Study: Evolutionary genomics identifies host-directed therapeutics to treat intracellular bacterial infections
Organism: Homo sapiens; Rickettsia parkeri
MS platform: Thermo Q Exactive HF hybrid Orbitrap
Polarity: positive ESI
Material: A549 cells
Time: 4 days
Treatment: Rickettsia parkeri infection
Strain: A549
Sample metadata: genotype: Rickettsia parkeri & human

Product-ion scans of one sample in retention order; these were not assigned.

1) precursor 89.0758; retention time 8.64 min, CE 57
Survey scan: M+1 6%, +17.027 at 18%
# +++ (over 20%)
61.0810 / 89.0758
# ++ (5 to 20%)
72.0444

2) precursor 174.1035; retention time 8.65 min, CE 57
# +++ (over 20%)
60.0748 / 61.0810 / 75.0300 / 76.0363 / 81.0640 / 107.0863 / 157.0766 / 174.1035
# ++ (5 to 20%)
59.0685 / 79.0914 / 106.0801 / 128.1306 / 138.0185 / 156.0703
# + (up to 5%)
67.0180 / 69.0308 / 77.0426 / 80.0578

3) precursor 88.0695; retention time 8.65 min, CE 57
# +++ (over 20%)
60.0748 / 88.0694
# ++ (5 to 20%)
70.0288 / 70.0652

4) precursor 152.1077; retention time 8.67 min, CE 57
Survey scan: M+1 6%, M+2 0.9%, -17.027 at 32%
# +++ (over 20%)
87.0632 / 88.0695 / 89.0758 / 135.0812
# ++ (5 to 20%)
60.0748 / 61.0810 / 106.1022 / 107.0864 / 134.0749 / 152.1080

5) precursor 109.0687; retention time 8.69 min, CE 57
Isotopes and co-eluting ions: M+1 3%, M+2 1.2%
# +++ (over 20%)
63.0634
# ++ (5 to 20%)
91.0582 / 109.0686

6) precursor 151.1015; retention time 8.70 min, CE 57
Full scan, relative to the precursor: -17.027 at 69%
# +++ (over 20%)
87.0633 / 88.0696 / 134.0750
# ++ (5 to 20%)
59.0685 / 60.0749 / 86.0570 / 105.0961 / 106.0803 / 133.0686 / 151.1017

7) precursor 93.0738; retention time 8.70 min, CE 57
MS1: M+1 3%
# +++ (over 20%)
91.3688 / 93.0743

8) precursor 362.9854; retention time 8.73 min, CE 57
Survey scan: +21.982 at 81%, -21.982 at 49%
# +++ (over 20%)
192.9873
# ++ (5 to 20%)
70.0651 / 92.3780 / 95.1932 / 104.9085 / 118.6146 / 145.7178 / 221.3322 / 280.4951

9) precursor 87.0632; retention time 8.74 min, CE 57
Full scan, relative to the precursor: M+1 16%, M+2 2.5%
# +++ (over 20%)
59.0685 / 87.0633
# ++ (5 to 20%)
70.0288

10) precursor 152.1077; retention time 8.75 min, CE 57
# +++ (over 20%)
86.0567 / 87.0604 / 87.0626 / 88.0670 / 88.0687 / 89.0758 / 106.0771 / 134.0729 / 135.0812
# ++ (5 to 20%)
59.0655 / 59.0685 / 60.0717 / 60.0748 / 61.0810 / 105.0739 / 106.1022 / 107.0863 / 152.1075
# + (up to 5%)
58.0622 / 85.0506 / 89.0505

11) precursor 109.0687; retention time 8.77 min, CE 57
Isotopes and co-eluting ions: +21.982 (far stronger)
# +++ (over 20%)
63.0633 / 89.4262
# ++ (5 to 20%)
75.7912

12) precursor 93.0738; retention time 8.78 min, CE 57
# +++ (over 20%)
65.4225 / 93.0738

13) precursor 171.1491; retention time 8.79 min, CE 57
# +++ (over 20%)
171.1492
# + (up to 5%)
171.0770 / 216.2645 / 228.2078 / 941.1333 / 950.9433

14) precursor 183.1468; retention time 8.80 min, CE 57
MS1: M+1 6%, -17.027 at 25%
# +++ (over 20%)
76.1028 / 77.1091 / 120.1148 / 166.1203
# ++ (5 to 20%)
56.9425 / 75.0965 / 113.9637 / 119.1086 / 121.0988 / 122.1305 / 123.1145 / 183.1471
# + (up to 5%)
72.9372

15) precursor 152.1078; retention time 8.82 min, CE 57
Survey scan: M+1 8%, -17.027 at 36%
# +++ (over 20%)
87.0640 / 88.0700 / 89.0758 / 134.0743 / 135.0813
# ++ (5 to 20%)
59.0685 / 60.0748 / 61.0810 / 86.0571 / 106.0769 / 106.1022 / 152.1074
# + (up to 5%)
58.0653 / 60.0718 / 105.0740 / 107.0863

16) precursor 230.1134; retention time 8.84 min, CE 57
# +++ (over 20%)
70.0652 / 230.1134
# ++ (5 to 20%)
213.0869
# + (up to 5%)
133.0608

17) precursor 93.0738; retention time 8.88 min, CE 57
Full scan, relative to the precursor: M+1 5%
# +++ (over 20%)
60.9991 / 77.1323 / 81.0111 / 87.5801 / 93.0736

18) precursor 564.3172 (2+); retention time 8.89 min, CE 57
# +++ (over 20%)
564.3176
# ++ (5 to 20%)
86.0966 / 112.0867
# + (up to 5%)
78.7911 / 86.6525 / 88.2409 / 89.4144 / 101.0705 / 114.0548 / 115.0858 / 116.0701 / 131.0817 / 134.7424 / 158.0940 / 159.0756 / 175.1183 / 185.0917 / 200.1030 / 218.5639 / 251.1122 / 254.1149 / 268.1402 / 335.1608

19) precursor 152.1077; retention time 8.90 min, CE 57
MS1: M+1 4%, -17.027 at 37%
# +++ (over 20%)
87.0635 / 88.0696 / 89.0758 / 135.0812
# ++ (5 to 20%)
60.0747 / 61.0810 / 106.1024 / 107.0862 / 134.0746 / 152.1077
# + (up to 5%)
59.0685

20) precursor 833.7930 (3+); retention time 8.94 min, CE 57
# +++ (over 20%)
833.7930
# ++ (5 to 20%)
770.7545 / 803.7737 / 804.1121 / 804.4447 / 1156.1292
# + (up to 5%)
173.0916 / 187.0722 / 200.1034 / 201.0877 / 208.3773 / 258.1112 / 268.2274 / 284.1239 / 474.5822 / 624.9866 / 761.7811 / 771.0905 / 771.4227 / 943.5324 / 1155.6294 / 1156.6144 / 2256.8372

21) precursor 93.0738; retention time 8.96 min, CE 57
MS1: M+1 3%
# +++ (over 20%)
57.5675 / 93.0740

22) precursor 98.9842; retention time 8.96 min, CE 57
# +++ (over 20%)
98.9842
# + (up to 5%)
95.4231

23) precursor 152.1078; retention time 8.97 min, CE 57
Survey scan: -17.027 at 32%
# +++ (over 20%)
87.0632 / 88.0696 / 89.0758 / 135.0813
# ++ (5 to 20%)
60.0748 / 61.0810 / 106.1024 / 107.0863 / 134.0747 / 152.1074
# + (up to 5%)
58.0653 / 59.0685 / 59.0733

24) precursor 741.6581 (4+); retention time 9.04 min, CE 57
# +++ (over 20%)
741.6636 / 915.8375 / 916.1653 / 916.4968 / 948.8578 / 949.1893 / 949.5250
# ++ (5 to 20%)
268.1774 / 299.1350 / 687.3734 / 687.6235 / 707.6447 / 712.1420 / 712.3879 / 737.1588 / 737.4092 / 737.6583 / 882.4820 / 909.8253 / 910.1608 / 910.4988 / 939.8614 / 952.0190 / 952.5186
# + (up to 5%)
370.1731 / 531.2997 / 707.8880 / 949.8707

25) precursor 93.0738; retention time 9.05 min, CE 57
# +++ (over 20%)
60.1383 / 85.7239 / 93.0737

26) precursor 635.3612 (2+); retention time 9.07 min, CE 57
# +++ (over 20%)
96.0808 / 129.1025 / 141.1023 / 155.1176 / 200.1393 / 228.1344 / 341.2171 / 465.2546 / 929.5037
# ++ (5 to 20%)
98.0238 / 159.0752 / 169.0977 / 183.1123 / 204.7331 / 220.3174 / 228.0959 / 256.1309 / 334.6897 / 409.9545 / 549.9173 / 629.8796 / 854.4586 / 930.4953

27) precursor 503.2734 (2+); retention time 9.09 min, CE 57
# +++ (over 20%)
84.0808 / 104.0528 / 129.1022 / 503.2730
# ++ (5 to 20%)
72.0808 / 74.0599 / 130.0863 / 147.1124 / 245.0948
# + (up to 5%)
86.0600 / 175.0902 / 381.2320 / 446.7455 / 494.2698 / 690.4128 / 761.4482

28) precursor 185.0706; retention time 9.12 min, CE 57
# +++ (over 20%)
72.0763 / 87.0997 / 98.9842 / 124.9998 / 126.0033
# ++ (5 to 20%)
60.0810 / 61.0843 / 71.0729
# + (up to 5%)
57.0530 / 86.0965 / 105.1104

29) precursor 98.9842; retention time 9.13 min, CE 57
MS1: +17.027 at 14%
# +++ (over 20%)
98.9842
# + (up to 5%)
62.9632

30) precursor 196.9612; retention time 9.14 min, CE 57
# +++ (over 20%)
98.9842
